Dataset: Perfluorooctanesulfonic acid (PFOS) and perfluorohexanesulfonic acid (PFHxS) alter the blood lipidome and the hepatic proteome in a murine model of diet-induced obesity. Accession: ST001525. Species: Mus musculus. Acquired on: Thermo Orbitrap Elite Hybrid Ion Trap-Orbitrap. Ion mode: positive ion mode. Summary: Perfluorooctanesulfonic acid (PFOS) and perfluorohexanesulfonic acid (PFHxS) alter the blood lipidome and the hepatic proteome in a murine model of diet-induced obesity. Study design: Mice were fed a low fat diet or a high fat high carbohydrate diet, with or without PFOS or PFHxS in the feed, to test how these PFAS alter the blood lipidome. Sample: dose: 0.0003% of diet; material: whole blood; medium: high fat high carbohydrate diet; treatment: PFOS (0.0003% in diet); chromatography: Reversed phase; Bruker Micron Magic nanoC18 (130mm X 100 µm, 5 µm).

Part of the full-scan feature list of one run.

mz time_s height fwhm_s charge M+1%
786.415 2095 2.1e3 137 - -
419.030 2095 1.9e3 107 - -
393.210 2098 7.8e3 129 - -
437.235 2098 7.3e3 102 - -
627.870 2098 5.8e3 35 2 68
957.544 2098 5.0e3 52 1 44
594.867 2098 4.7e3 25 2 56
647.406 2098 4.2e3 40 2 73
608.336 2098 4.1e3 34 2 74
419.227 2098 4.1e3 186 - -
736.431 2098 3.8e3 157 - -
586.323 2098 3.5e3 34 2 68
869.492 2098 3.4e3 55 - -
619.358 2098 3.3e3 31 - -
935.500 2098 2.6e3 62 - -
572.854 2098 2.5e3 38 - -
531.117 2098 2.3e3 116 - -
597.345 2098 2.2e3 21 - -
891.474 2098 2.0e3 16 - -
425.157 2102 2.1e4 19 1 18
630.380 2102 7.8e3 35 2 63
671.897 2102 7.4e3 33 2 68
608.367 2102 7.1e3 31 2 61
660.906 2102 6.5e3 37 2 61
638.893 2102 6.1e3 35 2 73
691.433 2102 5.3e3 32 2 75
704.931 2102 5.1e3 28 2 77
586.354 2102 4.9e3 40 2 65
630.349 2102 4.7e3 31 2 62
564.342 2102 4.5e3 45 - -
605.858 2102 4.3e3 30 2 65
641.371 2102 3.6e3 40 2 68
625.393 2102 3.6e3 45 2 78
542.328 2102 3.3e3 28 - -
740.445 2102 3.2e3 33 - -
387.235 2102 3.1e3 84 - -
979.526 2102 3.0e3 61 - -
1023.552 2102 2.9e3 49 - -
1067.579 2102 2.9e3 55 - -
780.457 2102 2.6e3 160 - -
